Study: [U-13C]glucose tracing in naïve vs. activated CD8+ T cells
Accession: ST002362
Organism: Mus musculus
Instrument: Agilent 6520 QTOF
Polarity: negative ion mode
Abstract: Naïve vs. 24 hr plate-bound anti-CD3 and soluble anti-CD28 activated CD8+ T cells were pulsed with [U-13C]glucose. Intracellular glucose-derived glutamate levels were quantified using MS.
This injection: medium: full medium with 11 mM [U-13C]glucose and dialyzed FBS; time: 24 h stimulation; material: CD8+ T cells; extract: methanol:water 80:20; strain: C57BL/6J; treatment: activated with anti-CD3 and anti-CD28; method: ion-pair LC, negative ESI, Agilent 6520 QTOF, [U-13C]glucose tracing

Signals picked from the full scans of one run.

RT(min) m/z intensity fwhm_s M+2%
3.14 299.001 1.3e3 2 -
3.14 415.011 1.2e3 3 -
3.15 276.998 2.4e3 20 -
3.15 387.018 1.4e3 6 -
3.15 457.011 1.2e3 3 -
3.15 244.994 3.0e3 16 -
3.15 191.008 1.3e3 8 -
3.15 317.010 1.2e3 1 -
3.15 411.007 1.2e3 4 -
3.16 413.010 1.2e3 3 -
3.16 150.999 1.4e3 8 -
3.16 241.008 2.2e3 28 -
3.16 381.010 1.5e3 6 -
3.16 295.004 1.2e3 3 -
3.16 263.001 1.2e3 10 -
3.16 212.997 1.2e3 4 -
3.16 251.006 1.2e3 3 -
3.17 323.013 2.2e3 3 -
3.17 281.003 1.5e3 4 -
3.17 287.004 1.5e3 9 -
3.17 317.002 1.4e3 1 -
3.17 274.999 1.3e3 4 -
3.18 273.015 2.0e3 11 -
3.18 373.011 1.7e3 2 -
3.18 280.996 1.5e3 2 -
3.18 278.994 1.4e3 10 -
3.18 315.007 1.2e3 9 -
3.19 321.009 1.5e3 5 -
3.19 223.013 1.4e3 12 -
3.19 239.003 1.3e3 2 -
3.19 177.000 2.8e3 51 -
3.19 391.008 1.8e3 2 -
3.19 423.009 1.8e3 17 -
3.19 357.004 1.7e3 3 -
3.19 180.989 1.7e3 12 -
3.20 379.003 1.8e3 55 -
3.20 251.002 1.2e3 3 -
3.20 433.017 1.4e3 17 -
3.20 230.997 1.3e3 13 -
3.20 248.979 3.7e3 11 -
3.20 259.004 2.7e3 31 -
3.20 397.008 1.3e3 12 -
3.21 353.031 1.4e3 5 -
3.21 299.005 1.3e3 18 -
3.21 329.000 1.4e3 7 -
3.21 413.014 1.3e3 7 -
3.22 279.059 1.6e3 5 -
3.22 417.015 1.4e3 9 -
3.22 489.013 1.2e3 5 -
3.22 437.017 1.9e3 52 -
3.23 247.003 1.4e3 1 -
3.23 319.006 1.4e3 5 -
3.23 313.002 1.3e3 1 -
3.23 325.004 2.0e3 27 -
3.23 289.010 1.4e3 3 -
3.23 381.008 1.2e3 2 -
3.23 395.008 1.2e3 2 -
3.24 351.006 1.7e3 17 -
3.24 331.003 1.4e3 17 -
3.24 317.003 1.3e3 4 -
3.25 487.019 1.4e3 21 -
3.25 505.012 1.2e3 7 -
3.26 301.010 1.5e3 5 -
3.26 230.996 1.2e3 1 -
3.26 251.005 1.2e3 4 -
3.27 411.008 1.4e3 8 -
3.27 367.009 1.3e3 6 -
3.27 117.014 1.2e3 7 -
3.28 381.005 1.2e3 3 -
3.28 341.006 2.4e3 8 -
3.29 391.004 2.0e3 9 -
3.29 277.141 1.2e3 3 -
3.29 471.018 1.2e3 4 -
3.29 236.998 1.2e3 6 -
3.29 323.013 2.0e3 2 -
3.29 387.010 1.4e3 4 -
3.30 433.017 1.2e3 10 -
3.30 361.003 2.4e3 48 -
3.31 319.002 1.6e3 2 -
3.31 383.015 1.3e3 9 -
3.31 360.182 4.0e3 12 -
3.31 407.006 1.3e3 3 -
3.31 427.012 1.2e3 6 -
3.32 295.005 1.5e3 5 -
3.32 399.013 1.2e3 1 -
3.33 330.082 4.1e3 25 -
3.33 277.144 1.4e3 4 -
3.33 347.001 1.3e3 4 -
3.33 194.104 1.9e3 20 -
3.33 268.999 1.7e3 3 -
3.33 278.993 1.7e3 6 -
3.33 401.012 1.4e3 3 -
3.33 267.114 1.7e3 15 -
3.34 343.006 2.5e3 18 -
3.34 437.016 1.6e3 4 -
3.34 289.007 1.5e3 6 -
3.34 277.141 1.4e3 3 -
3.35 345.132 4.1e3 13 -
3.35 303.009 1.3e3 3 -
3.35 403.014 1.3e3 7 -
